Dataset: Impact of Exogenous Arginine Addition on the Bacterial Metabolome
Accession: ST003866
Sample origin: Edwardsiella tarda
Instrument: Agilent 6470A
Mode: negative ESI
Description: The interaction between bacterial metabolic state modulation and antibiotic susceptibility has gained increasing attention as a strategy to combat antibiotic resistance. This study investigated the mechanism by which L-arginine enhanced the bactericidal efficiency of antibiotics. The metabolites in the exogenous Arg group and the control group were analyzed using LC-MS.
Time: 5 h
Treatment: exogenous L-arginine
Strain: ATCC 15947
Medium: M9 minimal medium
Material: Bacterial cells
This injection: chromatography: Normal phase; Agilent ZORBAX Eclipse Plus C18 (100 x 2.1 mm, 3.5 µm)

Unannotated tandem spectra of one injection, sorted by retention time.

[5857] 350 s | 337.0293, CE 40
(232.983,999)
(252.989,541)
(204.989,506)
(166.992,454)
(219.128,417)
(193.008,375)
(116.995,349)
(173.001,331)
(213.015,287)
(337.027,262)
(186.999,221)
(316.988,214)
(272.997,207)
(228.990,164)
(276.992,158)
(92.995,155)
(152.995,153)
(268.985,149)
(200.881,146)
(240.989,144)
(154.992,142)
(256.985,138)
(200.997,121)
(182.987,119)
(233.022,113)
(188.998,113)
(185.002,101)
(190.993,98)
(248.997,94)
(180.991,92)
(172.885,88)
(128.995,84)
(209.004,82)
(68.995,81)
(268.868,77)
(214.993,77)

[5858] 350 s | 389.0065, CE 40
(216.988,999)
(121.029,842)
(178.992,588)
(221.003,561)
(200.996,527)
(152.995,497)
(244.982,476)
(368.998,474)
(264.989,455)
(194.988,447)
(219.132,447)
(116.927,438)
(128.995,386)
(176.996,382)
(233.003,361)
(170.986,360)
(219.095,356)
(173.001,352)
(284.998,320)
(225.017,314)
(188.997,310)
(214.992,302)
(241.010,300)
(193.009,294)
(254.987,291)
(92.995,290)
(349.009,287)
(60.986,283)
(224.996,281)
(161.001,276)
(213.015,275)
(224.824,269)
(116.995,268)
(252.988,258)
(198.999,258)
(182.986,252)

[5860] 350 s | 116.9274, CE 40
(116.928,999)
(99.925,178)
(100.925,18)

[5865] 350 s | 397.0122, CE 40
(193.048,999)
(90.932,927)
(261.037,811)
(233.004,802)
(192.929,798)
(212.996,605)
(146.922,512)
(178.992,511)
(216.989,502)
(228.990,483)
(206.987,468)
(248.996,463)
(205.008,420)
(199.134,417)
(253.011,414)
(244.983,412)
(329.023,409)
(164.995,393)
(68.994,362)
(128.995,362)
(125.096,360)
(185.002,359)
(272.978,354)
(273.017,346)
(140.995,311)
(116.995,289)
(166.992,285)
(190.993,279)
(188.996,252)
(112.985,251)
(92.995,250)
(189.015,247)
(204.989,247)
(182.986,247)
(156.990,238)
(202.992,236)

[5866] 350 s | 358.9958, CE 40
(358.991,999)
(342.961,272)
(186.999,233)
(250.995,155)
(268.943,146)
(207.006,141)
(166.992,133)
(178.992,125)
(230.987,120)
(115.920,112)
(171.006,111)
(315.137,108)
(210.999,107)
(202.992,102)
(221.189,101)
(206.986,99)
(195.006,97)
(128.996,94)
(254.987,93)
(190.993,91)
(234.980,84)
(221.164,84)
(291.011,83)
(278.988,82)
(94.994,80)
(318.985,78)
(140.995,76)
(215.013,74)
(214.993,72)
(161.004,67)
(284.975,67)
(191.012,65)
(103.919,65)
(116.995,63)
(195.026,62)
(226.994,61)

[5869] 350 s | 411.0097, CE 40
(411.009,999)
(206.897,429)
(190.992,397)
(286.996,391)
(214.145,366)
(218.988,349)
(266.989,316)
(218.884,299)
(238.994,266)
(222.999,264)
(206.986,252)
(274.887,244)
(196.134,239)
(259.000,222)
(216.990,220)
(178.992,207)
(202.992,202)
(246.980,197)
(218.924,193)
(224.828,180)
(152.995,175)
(307.003,173)
(226.992,173)
(183.005,169)
(207.006,167)
(228.990,165)
(224.806,163)
(68.994,156)
(199.017,154)
(327.008,152)
(116.927,152)
(200.997,142)
(240.988,142)
(130.086,138)
(194.987,137)
(108.990,133)

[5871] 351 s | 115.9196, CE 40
(115.920,999)
(99.925,519)

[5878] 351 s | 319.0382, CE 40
(214.993,999)
(194.987,808)
(166.992,613)
(235.000,487)
(128.995,291)
(116.995,253)
(219.090,187)
(92.994,160)
(278.986,154)
(255.008,152)
(186.999,137)
(202.993,129)
(232.982,116)
(298.997,111)
(182.988,110)
(154.992,107)
(204.988,105)
(175.017,102)
(230.988,102)
(108.990,95)
(190.993,94)
(155.011,91)
(164.996,80)
(170.987,79)
(258.982,74)
(192.989,74)
(142.992,71)
(238.994,67)
(144.990,60)
(211.001,60)
(169.007,55)
(188.997,54)
(218.987,53)
(149.001,51)
(250.994,49)
(68.995,47)

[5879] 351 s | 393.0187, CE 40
(220.033,999)
(200.996,943)
(248.998,820)
(228.990,696)
(205.008,677)
(269.006,636)
(372.992,618)
(180.990,609)
(240.988,588)
(152.995,560)
(221.003,543)
(264.989,511)
(164.996,480)
(216.990,466)
(352.990,465)
(278.852,446)
(185.002,440)
(128.995,424)
(220.007,405)
(178.992,399)
(288.989,386)
(209.004,385)
(266.988,362)
(236.996,354)
(68.995,350)
(188.996,338)
(371.780,321)
(218.987,315)
(225.016,308)
(360.987,306)
(197.003,300)
(173.002,300)
(92.994,299)
(176.997,296)
(312.990,296)
(194.988,294)

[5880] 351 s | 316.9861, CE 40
(112.984,999)
(316.988,220)
(212.996,133)
(169.007,126)
(256.980,123)
(116.995,120)
(164.996,120)
(228.988,107)
(192.991,104)
(276.988,93)
(232.983,89)
(173.001,85)
(180.972,83)
(166.992,75)
(128.996,68)
(296.997,68)
(193.008,62)
(149.001,58)
(144.990,58)
(92.994,55)
(214.993,54)
(120.989,51)
(233.004,51)
(182.986,50)
(213.015,49)
(180.990,47)
(204.989,47)
(152.995,45)
(140.995,42)
(268.986,42)
(253.010,41)
(248.998,40)
(190.993,40)
(132.990,38)
(94.993,38)
(130.992,37)

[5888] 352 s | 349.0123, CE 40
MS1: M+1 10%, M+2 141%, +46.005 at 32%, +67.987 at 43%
(224.996,999)
(161.001,781)
(176.996,774)
(204.991,760)
(216.989,666)
(181.007,655)
(245.007,534)
(128.995,500)
(140.994,483)
(244.978,470)
(178.992,468)
(285.020,462)
(197.002,459)
(156.990,458)
(116.928,430)
(240.990,429)
(329.006,412)
(268.986,369)
(264.989,356)
(265.012,355)
(288.992,338)
(92.995,299)
(201.014,292)
(205.009,292)
(116.995,280)
(247.001,277)
(194.987,267)
(185.001,246)
(164.996,245)
(111.005,241)
(166.992,238)
(280.983,231)
(192.991,219)
(198.999,218)
(252.989,212)
(202.993,206)

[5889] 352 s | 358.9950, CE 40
(358.992,999)
(342.962,446)
(268.943,242)
(284.975,75)
(187.000,75)
(74.989,72)
(206.986,57)
(166.991,55)
(250.992,54)
(318.981,53)
(278.988,49)
(207.005,47)
(230.986,47)
(266.962,47)
(171.005,43)
(178.991,41)
(340.977,40)
(202.993,40)
(226.993,39)
(116.994,38)
(191.010,38)
(214.992,37)
(140.994,36)
(210.998,36)
(128.995,33)
(190.992,32)
(234.980,32)
(210.955,31)
(182.986,29)
(338.984,29)
(188.995,29)
(274.993,28)
(298.994,28)
(187.016,28)
(343.959,27)
(271.002,27)

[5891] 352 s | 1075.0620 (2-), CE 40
(1075.060,999)
(274.119,123)
(1066.553,106)
(1066.052,84)
(1067.051,57)
(256.109,55)
(488.251,51)
(470.298,44)
(770.348,41)
(280.239,31)
(663.410,30)
(810.466,30)
(681.418,29)
(307.214,28)
(552.376,27)
(165.053,26)
(213.103,23)
(664.398,22)
(637.430,22)
(1067.553,21)
(436.256,19)
(753.321,18)
(153.029,18)
(226.156,16)
(193.134,16)
(281.089,16)
(1339.663,16)
(749.447,15)
(477.209,15)
(225.159,15)
(275.125,14)
(325.223,14)
(748.465,14)
(793.443,14)
(898.404,14)
(792.451,14)

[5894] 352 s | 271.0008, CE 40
(186.998,999)
(166.992,799)
(116.995,660)
(230.986,628)
(204.989,615)
(250.992,571)
(202.992,523)
(243.055,460)
(207.050,447)
(182.987,391)
(116.927,386)
(225.062,371)
(211.000,343)
(207.004,342)
(210.981,310)
(92.994,295)
(190.993,292)
(154.992,268)
(128.995,253)
(223.000,222)
(231.008,203)
(147.005,190)
(183.006,175)
(167.011,161)
(162.999,143)
(241.040,136)
(108.989,124)
(242.986,117)
(203.012,109)
(140.995,108)
(135.004,103)
(194.986,101)
(164.995,91)
(200.996,91)
(252.991,89)
(117.014,88)

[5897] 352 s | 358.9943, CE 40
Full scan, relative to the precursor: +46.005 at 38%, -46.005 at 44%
(358.992,999)
(342.962,477)
(268.943,253)
(284.975,136)
(74.990,84)
(186.998,66)
(338.991,61)
(254.986,56)
(266.962,55)
(318.982,54)
(210.954,53)
(230.986,43)
(343.960,42)
(278.987,40)
(190.992,40)
(178.991,40)
(340.979,39)
(206.987,39)
(166.991,38)
(250.993,34)
(202.992,34)
(215.011,33)
(116.994,33)
(221.815,33)
(194.986,32)
(234.979,32)
(149.059,31)
(221.790,30)
(182.986,30)
(207.005,29)
(210.998,29)
(291.010,29)
(226.991,26)
(191.011,26)
(140.995,25)
(271.000,24)

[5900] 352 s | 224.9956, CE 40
(204.989,999)
(207.051,752)
(224.996,624)
(208.976,257)
(111.005,143)
(176.996,133)
(130.991,123)
(92.995,111)
(156.990,100)
(68.995,91)
(128.995,79)
(219.256,74)
(154.991,64)
(184.984,55)
(164.996,47)
(185.002,47)
(158.986,40)
(140.995,38)
(180.999,34)

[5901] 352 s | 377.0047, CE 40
(241.073,999)
(358.993,562)
(284.974,457)
(377.003,232)
(342.962,189)
(268.943,187)
(198.067,182)
(309.061,100)
(188.996,77)
(357.000,64)
(185.001,63)
(220.853,57)
(224.996,55)
(233.004,54)
(240.988,49)
(212.996,48)
(209.002,47)
(266.964,43)
(268.982,43)
(253.011,41)
(161.002,41)
(316.985,39)
(216.990,37)
(213.016,37)
(180.990,36)
(242.076,35)
(204.990,35)
(178.993,35)
(359.041,34)
(220.826,34)
(176.996,34)
(94.994,34)
(202.993,34)
(164.996,33)
(194.987,32)
(68.995,31)

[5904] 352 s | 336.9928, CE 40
(232.983,999)
(204.989,527)
(166.992,484)
(252.990,476)
(173.001,424)
(193.008,374)
(116.995,349)
(213.015,320)
(272.997,188)
(316.988,188)
(152.995,183)
(92.995,165)
(186.998,149)
(268.984,148)
(182.987,135)
(228.990,129)
(219.780,128)
(276.992,117)
(200.996,114)
(219.753,111)
(236.997,109)
(233.021,108)
(188.996,106)
(240.989,93)
(256.981,92)
(257.007,90)
(209.079,87)
(104.994,84)
(180.990,76)
(154.992,72)
(120.989,71)
(296.979,71)
(190.993,71)
(202.993,69)
(68.995,68)
(205.008,67)

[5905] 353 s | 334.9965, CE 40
(334.993,999)
(116.995,862)
(190.992,799)
(166.992,591)
(231.010,572)
(211.001,546)
(182.987,506)
(186.998,477)
(230.987,435)
(178.992,399)
(294.983,390)
(274.995,370)
(314.991,344)
(92.994,343)
(266.983,337)
(209.078,334)
(202.993,331)
(207.006,327)
(140.995,317)
(128.996,297)
(221.938,283)
(171.006,280)
(111.005,279)
(250.994,268)
(68.995,268)
(210.981,264)
(228.989,261)
(143.011,258)
(115.920,226)
(154.992,221)
(204.989,219)
(130.943,212)
(144.990,212)
(218.988,206)
(132.990,206)
(271.003,205)

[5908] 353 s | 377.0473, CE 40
(241.073,999)
(358.993,464)
(284.974,413)
(198.067,168)
(342.961,161)
(268.943,158)
(309.059,80)
(268.984,71)
(233.003,58)
(204.990,49)
(357.002,47)
(185.001,46)
(359.992,39)
(178.991,39)
(240.991,39)
(212.996,37)
(242.075,37)
(188.996,37)
(266.963,36)
(209.002,36)
(210.955,34)
(140.995,33)
(169.026,32)

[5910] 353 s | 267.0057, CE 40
(209.079,999)
(178.992,911)
(226.993,860)
(206.987,801)
(247.002,663)
(198.999,387)
(138.019,380)
(116.927,377)
(140.995,363)
(116.995,272)
(151.000,250)
(218.986,228)
(68.994,217)
(182.987,215)
(136.984,208)
(238.994,196)
(249.110,195)
(128.995,191)
(130.943,175)
(154.992,172)
(207.007,151)
(115.919,150)
(130.994,147)
(141.091,141)
(190.992,128)
(168.991,124)
(202.993,121)
(163.000,115)
(187.000,114)
(132.990,96)
(181.084,91)
(216.989,88)
(163.017,83)
(92.995,83)
(146.986,80)
(183.006,79)

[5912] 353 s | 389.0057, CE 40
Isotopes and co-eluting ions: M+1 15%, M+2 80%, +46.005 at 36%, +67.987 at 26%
(216.989,999)
(241.073,725)
(264.991,718)
(244.984,713)
(128.995,633)
(178.992,556)
(152.995,527)
(221.001,514)
(252.989,485)
(146.986,445)
(284.997,445)
(68.995,436)
(236.997,414)
(200.997,406)
(224.996,405)
(112.984,387)
(212.996,362)
(116.927,338)
(174.954,330)
(140.995,324)
(240.990,313)
(214.991,307)
(92.995,305)
(116.995,302)
(194.986,294)
(156.989,282)
(173.002,278)
(132.989,267)
(149.002,267)
(187.000,258)
(369.015,252)
(193.009,242)
(176.996,231)
(130.086,230)
(154.992,230)
(325.010,229)

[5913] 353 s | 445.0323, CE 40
(241.073,999)
(445.027,435)
(217.009,231)
(78.958,221)
(197.002,206)
(233.004,190)
(252.990,178)
(212.997,173)
(260.998,169)
(425.022,160)
(280.980,155)
(185.001,146)
(288.991,144)
(237.014,143)
(240.990,141)
(200.997,136)
(198.066,136)
(205.008,135)
(271.000,133)
(224.819,130)
(358.989,130)
(281.009,129)
(94.993,129)
(146.986,122)
(300.988,121)
(176.996,118)
(214.991,117)
(331.039,116)
(268.985,116)
(116.927,112)
(112.984,110)
(152.995,109)
(166.993,108)
(178.993,106)
(256.985,105)
(115.920,105)

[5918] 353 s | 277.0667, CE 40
(209.079,999)
(192.989,530)
(141.091,112)
(181.084,73)
(212.995,67)
(277.064,60)
(216.990,51)
(256.984,43)
(162.998,37)
(236.998,34)

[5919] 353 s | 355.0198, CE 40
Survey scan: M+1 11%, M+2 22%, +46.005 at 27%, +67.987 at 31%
(190.992,999)
(210.998,973)
(231.005,791)
(251.014,424)
(355.018,409)
(219.025,306)
(204.989,288)
(140.995,248)
(270.977,239)
(130.086,225)
(243.031,198)
(274.993,191)
(334.998,153)
(228.990,138)
(92.995,131)
(314.993,124)
(202.993,123)
(218.987,120)
(266.988,119)
(295.001,118)
(271.018,111)
(226.993,109)
(287.025,108)
(294.983,107)
(98.024,106)
(142.991,100)
(254.988,91)
(247.001,89)
(183.005,88)
(178.993,85)
(146.986,84)
(206.987,84)
(154.991,83)
(108.990,80)
(188.998,79)
(234.982,78)

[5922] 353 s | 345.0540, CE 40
(209.079,999)
(277.067,379)
(218.897,69)
(256.982,68)
(221.003,61)
(181.084,60)
(141.091,60)
(200.997,58)
(112.985,48)
(276.992,42)
(192.989,41)
(228.989,40)
(304.986,39)
(264.993,38)
(284.978,37)
(324.991,35)
(216.990,35)
(210.082,34)
(197.002,32)

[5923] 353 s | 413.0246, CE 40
(209.079,999)
(277.067,420)
(205.009,177)
(240.988,160)
(345.055,141)
(185.001,121)
(225.014,121)
(200.996,121)
(248.997,115)
(268.984,115)
(228.990,111)
(245.021,78)
(112.984,76)
(288.987,71)
(221.002,69)
(216.989,67)
(202.992,66)
(215.128,66)
(197.119,63)
(178.992,61)
(180.989,61)
(256.983,61)
(78.958,60)
(269.009,60)
(284.999,56)
(276.991,54)
(395.140,54)
(181.084,53)
(241.012,52)
(218.987,52)
(308.996,49)
(271.000,49)
(250.992,49)
(164.995,48)
(193.009,48)
(352.993,45)

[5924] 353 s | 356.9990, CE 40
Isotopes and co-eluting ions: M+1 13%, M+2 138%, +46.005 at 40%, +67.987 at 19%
(357.001,999)
(84.044,889)
(232.983,606)
(252.987,464)
(204.989,442)
(240.988,405)
(202.993,346)
(336.996,306)
(92.995,298)
(166.992,295)
(316.988,295)
(338.990,289)
(296.982,278)
(228.990,268)
(116.995,253)
(188.997,253)
(209.004,248)
(140.995,237)
(276.993,235)
(200.996,230)
(180.990,224)
(128.996,210)
(185.002,210)
(178.993,205)
(268.982,203)
(212.997,199)
(229.012,188)
(289.023,185)
(242.987,185)
(99.925,182)
(154.992,181)
(192.990,180)
(254.988,176)
(224.860,176)
(224.997,172)
(164.996,164)

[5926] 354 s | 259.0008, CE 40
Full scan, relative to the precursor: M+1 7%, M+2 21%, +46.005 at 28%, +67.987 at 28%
(174.998,999)
(154.991,917)
(259.002,730)
(238.992,571)
(190.993,433)
(218.988,431)
(195.004,382)
(192.989,322)
(199.000,253)
(178.992,227)
(102.947,156)
(170.987,153)
(92.994,144)
(239.015,139)
(59.013,130)
(142.991,127)
(146.937,122)
(140.995,122)
(219.007,121)
(211.001,109)
(171.006,104)
(145.007,100)
(150.999,96)
(191.013,91)
(182.987,91)
(220.198,91)
(230.987,90)
(152.995,88)
(188.997,88)
(116.995,83)
(198.981,80)
(190.928,78)
(68.995,70)
(132.990,66)
(128.995,61)
(210.982,58)

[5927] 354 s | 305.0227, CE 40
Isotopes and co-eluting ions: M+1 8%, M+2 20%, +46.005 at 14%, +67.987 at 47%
(154.992,999)
(220.984,855)
(181.007,819)
(161.001,625)
(201.014,612)
(216.989,552)
(264.987,504)
(244.981,476)
(178.992,385)
(305.022,382)
(140.995,368)
(221.021,325)
(240.989,302)
(192.989,262)
(224.997,226)
(256.981,206)
(245.005,178)
(92.994,175)
(197.001,155)
(285.016,140)
(128.995,133)
(204.990,129)
(152.995,116)
(176.995,113)
(228.989,111)
(218.987,110)
(174.955,104)
(284.979,104)
(236.996,103)
(188.996,102)
(104.995,101)
(219.980,97)
(286.972,95)
(116.995,93)
(284.996,93)
(166.992,88)

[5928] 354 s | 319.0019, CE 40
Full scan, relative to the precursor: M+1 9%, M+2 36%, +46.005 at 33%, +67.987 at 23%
(214.993,999)
(194.987,767)
(166.992,627)
(235.000,461)
(116.994,318)
(128.995,294)
(186.998,254)
(298.999,203)
(232.983,172)
(278.989,167)
(92.994,164)
(202.993,160)
(250.993,158)
(238.993,138)
(155.010,135)
(255.009,134)
(230.985,128)
(164.996,112)
(175.017,109)
(182.987,105)
(146.986,102)
(218.987,101)
(220.033,97)
(154.992,92)
(195.023,89)
(204.989,88)
(190.993,88)
(142.992,86)
(149.001,84)
(192.991,75)
(258.981,74)
(211.000,72)
(68.994,69)
(170.987,67)
(108.990,66)
(144.990,65)

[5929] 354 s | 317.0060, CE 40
(112.984,999)
(256.981,270)
(228.989,203)
(296.998,196)
(276.988,196)
(116.994,195)
(212.995,164)
(173.001,158)
(164.996,152)
(169.007,152)
(232.981,144)
(193.009,127)
(166.992,92)
(192.991,91)
(92.994,89)
(185.002,88)
(213.017,87)
(140.995,85)
(152.995,83)
(268.984,79)
(252.990,79)
(128.995,78)
(182.986,78)
(180.972,77)
(243.032,75)
(149.001,72)
(103.919,71)
(190.992,69)
(284.974,68)
(229.053,64)
(233.004,63)
(144.990,61)
(273.043,61)
(298.994,60)
(204.989,56)
(120.989,54)

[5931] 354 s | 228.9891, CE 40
(228.990,999)
(92.995,635)
(142.991,406)
(188.996,352)
(209.003,315)
(161.001,231)
(140.995,213)
(180.990,196)
(208.984,174)
(112.984,149)
(181.008,131)
(182.988,89)
(68.994,88)
(168.990,78)
(159.006,58)
(178.992,51)
(116.995,37)
(152.996,36)
(130.991,29)
(132.990,28)
(169.008,25)
(171.102,24)
(94.993,23)
(164.997,23)
(165.091,20)
(144.990,19)

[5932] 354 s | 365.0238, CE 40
(221.003,999)
(200.996,903)
(241.012,723)
(173.001,582)
(261.018,407)
(256.981,385)
(180.990,337)
(216.991,334)
(193.008,325)
(116.995,317)
(324.994,283)
(152.995,281)
(284.980,280)
(304.988,278)
(228.990,263)
(171.102,251)
(166.992,243)
(344.989,236)
(281.021,226)
(213.015,192)
(190.992,189)
(194.988,181)
(204.990,177)
(232.984,166)
(188.997,162)
(128.995,157)
(218.987,155)
(236.996,154)
(176.996,143)
(280.983,142)
(178.993,140)
(185.002,140)
(266.988,140)
(240.995,138)
(68.995,138)
(171.005,138)

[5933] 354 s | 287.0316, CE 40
(182.987,999)
(243.032,930)
(116.995,838)
(266.983,663)
(202.993,531)
(178.992,518)
(226.994,495)
(206.987,481)
(154.992,469)
(108.989,428)
(222.999,403)
(247.002,376)
(218.987,277)
(163.017,260)
(140.995,212)
(190.992,197)
(198.999,195)
(238.993,195)
(143.011,159)
(220.983,155)
(183.023,145)
(170.987,145)
(132.989,145)
(116.927,137)
(270.939,136)
(207.007,129)
(227.014,124)
(216.989,114)
(92.995,112)
(152.995,110)
(192.989,97)
(255.053,95)
(174.999,95)
(241.016,93)
(130.992,83)
(187.000,82)

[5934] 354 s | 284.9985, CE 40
(244.983,999)
(216.989,881)
(264.988,714)
(178.992,662)
(268.943,600)
(161.001,281)
(181.008,245)
(154.992,236)
(224.997,213)
(197.002,211)
(136.984,203)
(116.995,181)
(201.014,181)
(194.987,159)
(68.995,159)
(140.995,154)
(176.996,149)
(128.995,148)
(180.990,143)
(92.994,140)
(220.984,138)
(204.991,138)
(266.990,137)
(219.800,134)
(236.996,121)
(146.986,118)
(256.983,117)
(152.996,114)
(166.991,111)
(266.963,102)
(156.990,99)
(198.999,98)
(132.990,96)
(168.990,90)
(210.955,89)
(137.001,83)

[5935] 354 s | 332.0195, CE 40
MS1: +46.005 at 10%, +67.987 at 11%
(243.032,999)
(332.021,646)
(103.919,485)
(209.003,457)
(188.997,432)
(229.011,392)
(287.021,283)
(249.017,261)
(312.993,232)
(178.992,231)
(140.995,229)
(244.984,212)
(216.989,190)
(272.979,190)
(206.986,189)
(181.008,180)
(161.001,147)
(186.968,144)
(292.983,132)
(104.927,125)
(219.800,119)
(231.005,114)
(168.990,109)
(182.987,109)
(116.995,107)
(241.016,105)
(87.924,104)
(228.987,103)
(224.818,95)
(68.995,93)
(186.999,90)
(179.010,89)
(204.989,89)
(126.903,86)
(154.992,82)
(252.992,78)

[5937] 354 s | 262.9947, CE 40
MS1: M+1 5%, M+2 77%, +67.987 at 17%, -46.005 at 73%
(194.987,999)
(242.984,967)
(222.982,673)
(195.063,666)
(223.000,566)
(128.995,534)
(202.993,531)
(166.992,471)
(214.993,386)
(178.992,321)
(243.010,255)
(156.989,251)
(146.986,216)
(116.995,211)
(195.006,174)
(159.005,172)
(179.012,161)
(176.996,158)
(154.992,143)
(92.995,131)
(203.012,124)
(198.999,117)
(162.999,109)
(183.005,108)
(209.079,105)
(111.005,102)
(68.995,93)
(175.000,92)
(92.928,91)
(182.987,89)
(215.013,87)
(130.992,83)
(155.010,81)
(132.990,80)
(147.005,75)
(199.018,73)

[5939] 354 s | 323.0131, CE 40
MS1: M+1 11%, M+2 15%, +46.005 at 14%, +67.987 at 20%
(178.992,999)
(198.998,879)
(219.005,663)
(239.012,329)
(323.013,300)
(262.995,217)
(242.987,154)
(303.013,120)
(282.981,114)
(216.989,111)
(214.992,107)
(128.994,97)
(283.004,88)
(222.980,85)
(192.989,84)
(235.003,78)
(259.020,75)
(130.991,70)
(206.987,63)
(255.073,56)
(278.990,56)
(194.987,52)
(254.988,51)
(92.995,46)
(223.119,44)
(166.992,43)
(140.995,41)
(146.987,41)
(154.991,40)
(256.984,39)
(179.994,37)
(116.995,35)
(195.007,35)
(171.006,35)
(227.077,35)
(103.919,34)

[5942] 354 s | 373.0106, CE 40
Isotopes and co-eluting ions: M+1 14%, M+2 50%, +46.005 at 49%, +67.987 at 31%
(228.989,999)
(248.995,719)
(373.011,623)
(269.004,426)
(219.794,265)
(178.992,208)
(353.002,168)
(292.987,153)
(312.991,146)
(289.009,139)
(332.996,129)
(216.991,127)
(200.997,127)
(264.990,120)
(181.008,115)
(240.990,115)
(221.003,107)
(92.995,104)
(180.990,95)
(272.979,87)
(206.987,86)
(266.988,84)
(204.990,79)
(197.003,73)
(242.986,73)
(140.995,73)
(128.995,68)
(198.999,64)
(68.994,63)
(205.008,62)
(185.001,61)
(154.991,61)
(164.996,61)
(284.998,60)
(220.982,57)
(212.996,57)
